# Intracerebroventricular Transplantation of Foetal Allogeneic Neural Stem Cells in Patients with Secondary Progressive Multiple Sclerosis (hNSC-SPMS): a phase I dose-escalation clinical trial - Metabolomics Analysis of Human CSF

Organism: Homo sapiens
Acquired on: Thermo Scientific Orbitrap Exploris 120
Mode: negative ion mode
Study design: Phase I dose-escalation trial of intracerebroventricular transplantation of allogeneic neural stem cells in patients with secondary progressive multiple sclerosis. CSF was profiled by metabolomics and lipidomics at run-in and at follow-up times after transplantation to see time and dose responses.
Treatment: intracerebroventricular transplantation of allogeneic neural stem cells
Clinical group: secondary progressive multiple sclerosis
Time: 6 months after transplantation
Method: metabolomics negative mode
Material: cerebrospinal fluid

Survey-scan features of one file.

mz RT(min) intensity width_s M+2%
613.0756 2.51 1.8e5 2 -
454.2741 2.51 1.6e5 6 -
803.5635 2.51 1.6e5 5 -
586.0577 2.51 1.6e5 4 -
565.1089 2.51 1.6e5 2 -
932.1309 2.51 1.6e5 6 -
945.1831 2.51 1.4e5 4 -
389.0767 2.51 1.4e5 3 -
277.1843 2.51 1.2e5 5 -
535.1350 2.51 1.2e5 2 -
819.1369 2.51 1.1e5 4 -
159.0663 2.51 1.1e5 3 -
248.5818 2.51 1.1e5 4 -
569.0674 2.51 1.1e5 2 -
474.3878 2.51 1.0e5 3 -
537.0955 2.51 9.2e4 2 -
594.3759 2.51 8.9e4 3 -
828.5753 2.51 8.8e4 4 -
405.3042 2.51 8.8e4 5 -
581.0494 2.51 8.2e4 4 -
715.1257 2.51 8.2e4 2 -
805.5797 2.51 7.7e4 5 -
357.0138 2.51 1.0e6 3 24
68.9958 2.51 3.8e5 20 -
841.5791 2.51 1.8e5 6 -
723.1088 2.51 1.8e5 1 -
671.1183 2.51 1.5e5 3 -
876.5054 2.51 9.2e4 4 -
167.0399 2.51 7.2e4 2 -
259.1191 2.52 3.8e5 1 -
277.1297 2.52 2.5e5 1 -
385.1461 2.52 1.8e5 1 -
403.2885 2.52 1.6e5 6 -
593.4969 2.52 1.1e5 1 -
279.1637 2.52 1.1e5 6 -
263.2017 2.52 5.7e5 1 -
555.4814 2.52 4.7e5 1 -
226.0073 2.52 2.7e5 3 -
575.0880 2.52 2.6e5 2 -
593.1226 2.52 1.4e5 5 -
674.1469 2.52 6.8e4 1 -
597.0812 2.53 5.7e5 2 35
283.2643 2.53 3.6e5 6 -
633.0574 2.53 3.4e5 1 56
411.1697 2.53 2.0e5 10 -
417.3221 2.53 1.5e5 5 -
135.8948 2.53 1.5e5 6 -
392.3174 2.53 1.1e5 5 -
299.0988 2.53 1.1e5 6 -
585.5284 2.53 9.3e4 3 -
729.1428 2.53 9.1e4 2 -
147.9465 2.53 8.4e4 2 -
708.0950 2.53 7.9e4 2 -
450.2973 2.53 7.3e4 4 -
179.0562 2.53 7.2e4 3 -
277.0333 2.53 7.0e4 3 -
537.3835 2.53 6.3e4 2 -
367.2618 2.53 1.2e6 5 -
519.3907 2.53 7.6e5 6 -
366.2226 2.53 5.0e5 5 -
343.1710 2.53 4.6e5 6 -
669.1205 2.53 4.0e5 2 -
239.0774 2.53 2.3e5 5 -
473.3850 2.53 2.3e5 5 -
375.0420 2.53 2.2e5 3 -
367.2154 2.53 2.2e5 5 -
705.0970 2.53 2.0e5 4 -
537.1143 2.53 1.8e5 2 -
854.5915 2.53 1.5e5 6 -
329.2883 2.53 1.4e5 5 -
451.2915 2.53 1.1e5 5 -
407.1569 2.53 1.1e5 2 -
426.1871 2.53 1.0e5 5 -
171.1027 2.53 1.0e5 5 -
611.3834 2.53 9.8e4 5 -
617.4826 2.53 8.3e4 2 -
156.9123 2.53 7.1e4 2 -
701.5941 2.53 6.8e4 2 -
255.2330 2.54 5.8e5 7 -
805.1046 2.54 3.0e5 3 -
573.0909 2.54 2.7e5 2 -
512.3616 2.54 1.5e5 2 -
897.1535 2.54 1.5e5 6 -
275.0364 2.54 1.3e5 5 -
129.0557 2.54 1.1e5 6 -
839.0820 2.54 9.4e4 4 -
850.5594 2.54 9.0e4 2 -
525.2013 2.54 8.0e4 5 -
89.0244 2.54 5.8e5 3 -
826.5603 2.54 2.2e5 5 -
536.3809 2.54 1.8e5 2 -
596.1026 2.54 1.4e5 1 -
284.2676 2.54 8.6e4 5 -
575.0702 2.55 1.3e6 1 55
557.0595 2.55 1.1e6 1 53
659.0814 2.55 7.0e5 1 34
645.0659 2.55 4.4e5 1 -
602.0891 2.55 4.1e5 1 -
662.0560 2.55 3.5e5 1 -
375.0246 2.55 3.3e5 8 -
761.3280 2.55 2.5e5 1 -
543.4816 2.55 1.8e5 2 -
561.0543 2.55 1.5e5 1 -
579.0687 2.55 1.4e5 3 -
470.2610 2.55 1.2e5 4 -
793.5793 2.55 1.2e5 5 -
403.3063 2.55 1.0e5 3 -
462.1159 2.55 9.6e4 4 -
149.0608 2.55 7.1e4 2 -
855.5954 2.55 6.7e4 4 -
213.1860 2.55 9.7e5 1 -
377.2903 2.55 3.8e5 6 -
520.3938 2.55 2.8e5 9 -
707.0943 2.55 1.6e5 3 -
539.0931 2.55 1.5e5 1 -
806.1047 2.55 1.4e5 5 -
309.0837 2.55 1.1e5 1 -
657.0292 2.55 6.6e4 1 -
659.0270 2.55 3.3e5 2 -
465.3073 2.55 1.7e5 5 -
819.5950 2.55 1.1e5 6 -
651.0858 2.56 7.8e5 1 -
487.0342 2.56 6.6e5 1 -
510.0597 2.56 6.6e5 1 -
226.0073 2.56 5.3e5 1 -
227.0046 2.56 3.3e5 1 -
451.0576 2.56 2.6e5 1 -
676.1077 2.56 1.9e5 2 -
787.0514 2.56 1.6e5 2 -
785.0537 2.56 1.4e5 2 -
786.0541 2.56 1.3e5 2 -
842.5910 2.56 1.2e5 3 -
792.5319 2.56 1.0e5 6 -
555.1061 2.57 2.2e5 1 -
553.1090 2.57 1.4e6 1 -
150.0090 2.57 7.9e5 1 -
671.0451 2.57 6.1e5 1 -
525.0765 2.57 5.1e5 2 -
451.0403 2.57 5.0e5 1 -
299.0808 2.57 4.9e5 5 -
602.0575 2.57 4.2e5 2 -
377.0037 2.57 3.9e5 1 -
141.0169 2.58 1.5e6 1 -
118.9328 2.58 1.5e6 3 -
211.0464 2.58 1.4e6 2 -
725.0865 2.58 9.8e5 1 98
227.0219 2.58 8.8e5 2 -
91.0211 2.58 8.6e5 2 -
74.9900 2.58 8.0e5 1 -
226.0615 2.58 7.9e5 2 -
74.9908 2.58 7.1e5 1 -
551.1477 2.58 4.4e5 2 -
136.8632 2.58 3.8e5 7 -
286.0646 2.58 3.4e5 2 -
301.0231 2.58 3.2e5 1 -
100.9336 2.58 2.9e5 3 -
103.0037 2.58 2.8e5 3 -
300.0257 2.58 2.8e5 3 -
933.1288 2.58 2.5e5 2 -
135.9710 2.58 2.5e5 3 -
293.1792 2.58 2.3e5 3 -
445.2391 2.58 2.2e5 3 -
374.0446 2.58 4.6e5 2 -
792.5546 2.58 3.4e5 2 -
375.0421 2.58 2.9e5 1 -
163.0400 2.58 2.3e5 2 -
125.9000 2.58 2.1e5 5 -
297.1530 2.59 4.8e5 3 -
179.0350 2.59 1.9e5 3 -
870.1663 2.59 1.5e6 2 -
871.1637 2.59 1.3e6 2 41
213.1861 2.59 8.1e5 1 -
265.1480 2.59 5.7e5 11 -
297.2435 2.59 5.5e5 2 -
929.1325 2.59 5.1e5 6 -
896.1847 2.59 5.0e5 2 -
931.1306 2.59 4.9e5 7 -
596.1014 2.59 4.6e5 1 -
676.1079 2.59 3.8e5 1 -
673.0970 2.59 3.8e5 4 -
774.5436 2.59 2.6e5 2 -
114.9493 2.59 2.5e5 11 -
136.8917 2.60 7.7e5 1 -
595.1018 2.60 5.8e5 2 -
125.9003 2.60 2.1e5 9 -
236.0963 2.60 1.9e5 11 -
536.3810 2.60 1.8e5 2 -
670.1754 2.60 1.1e5 2 -
721.1467 2.60 2.1e5 3 -
343.1710 2.60 1.9e5 2 -
669.1751 2.60 1.6e5 2 -
281.2487 2.60 1.3e5 2 -
557.0594 2.60 1.2e5 1 -
579.0701 2.60 9.9e4 2 -
299.0264 2.61 1.3e6 2 -
519.1036 2.61 3.9e5 2 -
425.0709 2.61 2.1e5 3 -
366.2222 2.61 2.0e5 2 -
301.0232 2.61 1.8e5 1 -
655.1592 2.61 1.4e5 2 -
535.4128 2.61 8.8e4 2 -
138.8601 2.61 7.0e4 2 -
513.0877 2.61 7.5e5 1 50
537.1322 2.61 5.1e5 1 -
387.0608 2.61 4.1e5 1 -
477.1110 2.61 3.3e5 1 -
655.4218 2.61 1.4e5 1 -
92.0217 2.61 8.3e4 2 -
733.0660 2.61 8.2e4 2 -
573.0909 2.62 1.4e6 2 64
357.0138 2.62 6.7e5 3 22
239.2016 2.62 5.5e5 1 -
298.0464 2.62 5.4e5 2 -
674.1284 2.62 4.3e5 1 -
315.0579 2.62 3.1e5 1 -
600.1098 2.62 2.8e5 2 -
593.0792 2.62 2.6e5 2 -
577.0853 2.62 2.4e5 1 -
720.1496 2.62 2.0e5 3 -
418.3439 2.62 1.2e5 9 -
318.9799 2.62 1.1e5 2 -
659.0270 2.62 1.1e5 2 -
357.0503 2.62 1.0e5 2 -
816.5323 2.62 8.9e4 2 -
671.1739 2.62 8.9e4 2 -
282.9952 2.62 8.1e4 2 -
372.2939 2.62 7.4e4 2 -
372.0647 2.62 1.2e6 1 -
373.0627 2.62 1.0e6 1 -
389.0765 2.62 8.3e5 1 -
299.0441 2.62 4.6e5 1 -
449.0437 2.62 4.5e5 2 -
592.0829 2.62 4.1e5 2 -
167.0201 2.62 3.0e5 1 -
525.0769 2.62 1.8e5 2 -
507.0852 2.62 1.8e5 2 -
377.0036 2.62 1.4e5 2 -
493.0696 2.62 1.3e5 2 -
393.0162 2.62 1.2e5 2 -
93.0205 2.62 9.5e4 4 -
277.2174 2.63 1.4e5 2 -
825.1421 2.63 6.6e4 3 -
835.1682 2.63 6.5e4 2 -
616.1046 2.63 4.8e5 2 30
553.1091 2.63 4.3e5 2 -
671.0449 2.63 1.5e5 2 -
467.0527 2.63 8.8e4 1 -
649.0891 2.64 1.5e6 2 69
725.0871 2.64 1.1e6 1 64
391.0194 2.64 5.5e5 2 -
595.1017 2.64 4.0e5 3 -
681.2964 2.64 3.4e5 1 -
804.1070 2.64 3.0e5 6 -
653.0854 2.64 2.9e5 2 -
596.1021 2.64 2.6e5 1 -
805.1050 2.64 2.6e5 4 -
327.2329 2.64 2.5e5 1 -
392.3094 2.64 2.4e5 11 -
676.1082 2.64 2.3e5 2 42
467.1235 2.64 1.8e5 2 -
509.0643 2.64 1.6e5 2 -
451.0403 2.64 1.5e5 2 -
535.0986 2.64 1.4e5 2 -
875.4936 2.64 8.4e4 4 -
207.1058 2.64 8.0e4 4 -
451.0225 2.64 6.8e4 2 -
695.3119 2.64 7.3e5 1 -
809.1324 2.64 3.6e5 5 -
613.0757 2.64 2.3e5 2 -
649.0528 2.64 2.2e5 1 48
581.1041 2.64 2.0e5 2 43
171.1027 2.64 1.7e5 1 -
614.0760 2.64 1.7e5 2 -
730.0863 2.64 1.1e5 4 -
341.1966 2.64 7.6e4 3 -
112.9551 2.64 9.9e4 3 -
893.1559 2.65 1.2e6 6 -
367.2618 2.65 9.2e5 11 -
861.0749 2.65 7.6e5 4 60
366.2685 2.65 5.2e5 11 -
930.1333 2.65 3.4e5 8 -
537.1141 2.65 2.0e5 1 -
569.4970 2.65 1.6e5 2 -
393.2960 2.65 8.1e4 2 -
786.1444 2.65 7.5e4 3 -
817.1573 2.65 7.4e4 2 -
444.2449 2.65 6.7e4 2 -
391.3148 2.65 7.6e5 10 -
657.1386 2.65 7.5e5 1 29
298.0464 2.65 5.7e5 1 -
803.1066 2.65 4.8e5 7 -
674.1285 2.65 4.8e5 1 44
315.0578 2.65 4.4e5 1 -
166.9937 2.65 2.6e5 5 -
819.1367 2.65 2.5e5 2 51
449.2944 2.65 2.1e5 4 -
373.0629 2.65 2.1e5 1 -
611.1330 2.65 1.5e5 1 -
387.2752 2.65 9.3e4 2 -
833.1699 2.65 8.9e4 4 -
858.1331 2.65 8.2e4 1 -
316.0748 2.66 1.1e5 2 -
787.1460 2.66 8.8e4 2 -
353.2000 2.66 6.6e4 2 -
537.1322 2.66 8.4e5 1 16
523.1164 2.66 4.1e5 1 -
729.0851 2.66 2.6e5 3 -
597.0810 2.66 2.3e5 2 -
807.1579 2.66 2.3e5 4 -
786.1099 2.66 1.3e5 4 -
118.0159 2.66 9.7e4 8 -
725.0871 2.67 9.3e5 1 87
445.0846 2.67 3.1e5 2 -
515.0844 2.67 2.4e5 1 -
403.3249 2.67 1.8e5 4 -
752.1059 2.67 1.6e5 2 -
349.0552 2.67 1.4e5 4 -
378.2938 2.67 1.1e5 9 -
351.2305 2.67 9.0e4 1 -
157.0870 2.67 7.2e4 6 -
155.8741 2.67 6.5e4 4 -
513.0876 2.67 5.1e5 1 -
477.1110 2.67 3.2e5 1 -
66.0098 2.67 1.1e5 4 -
275.0364 2.67 8.0e4 9 -
790.0361 2.68 3.1e5 2 -
136.8632 2.68 2.8e5 4 -
581.0495 2.68 2.3e5 1 -
121.0295 2.68 1.4e5 2 -
135.0426 2.68 7.3e4 4 -
315.0929 2.68 5.7e5 2 -
868.6068 2.68 4.8e5 2 -
854.5913 2.68 3.1e5 1 -
791.0338 2.68 2.8e5 2 -
792.5548 2.68 2.6e5 2 53
128.0353 2.68 2.4e5 2 -
377.2993 2.68 2.3e5 10 -
101.0244 2.68 2.3e5 9 -
537.1491 2.68 2.2e5 1 -
326.1878 2.68 1.7e5 9 -
417.3221 2.68 1.6e5 11 -
317.0369 2.68 1.5e5 1 -
149.0608 2.68 1.4e5 2 -
774.5441 2.68 1.4e5 5 -
898.4903 2.68 1.4e5 4 -
594.3749 2.68 1.2e5 1 -
179.0350 2.68 1.2e5 4 -
761.5813 2.68 1.1e5 3 -
279.1638 2.68 9.8e4 3 -
100.9259 2.68 8.0e4 4 -
623.2057 2.69 1.5e6 2 35
816.5762 2.69 1.0e6 2 -
155.0017 2.69 1.0e6 1 -
89.0244 2.69 9.9e5 2 -
239.0775 2.69 7.1e5 2 -
840.5763 2.69 6.7e5 1 -
844.6073 2.69 5.9e5 2 -
792.5760 2.69 5.4e5 1 -
802.5607 2.69 5.2e5 2 -
792.5318 2.69 4.7e5 1 29
281.0702 2.69 4.7e5 2 -
127.0013 2.69 4.3e5 2 -
283.2643 2.69 4.2e5 7 -
521.1371 2.69 4.0e5 2 -
778.5603 2.69 3.5e5 2 -
826.5601 2.69 3.4e5 2 -
468.2897 2.69 3.1e5 2 -
864.5759 2.69 3.1e5 2 -
830.5915 2.69 2.7e5 2 -
659.0273 2.69 2.7e5 2 44
165.0193 2.69 2.5e5 2 -
103.0401 2.69 2.5e5 2 -
766.5389 2.69 2.3e5 2 -
874.4904 2.69 2.1e5 2 -
828.5747 2.69 1.9e5 1 -
159.0663 2.69 1.9e5 2 -
593.3730 2.69 1.9e5 7 -
129.0557 2.69 1.9e5 2 -
768.5310 2.69 1.9e5 2 -
134.0472 2.69 1.9e5 2 -
820.5618 2.69 1.8e5 1 -
850.5601 2.69 1.6e5 2 -
816.5322 2.69 1.6e5 2 -
116.9724 2.69 1.6e5 1 -
411.1697 2.69 1.6e5 2 -
557.4971 2.69 1.5e5 1 -
655.0688 2.69 1.5e5 5 -
787.0506 2.69 1.4e5 2 -
115.0401 2.69 1.4e5 4 -
241.2173 2.69 1.3e5 3 -
383.1566 2.69 1.2e5 2 -
115.0037 2.69 1.2e5 4 -
587.3389 2.69 1.2e5 4 -
156.9123 2.69 1.1e5 2 -
179.0561 2.69 8.7e4 8 -
261.9846 2.69 8.5e4 8 -
131.0350 2.69 8.1e4 3 -
266.1513 2.69 6.9e4 6 -
655.0858 2.69 6.8e4 4 -
347.0758 2.69 1.3e6 2 43
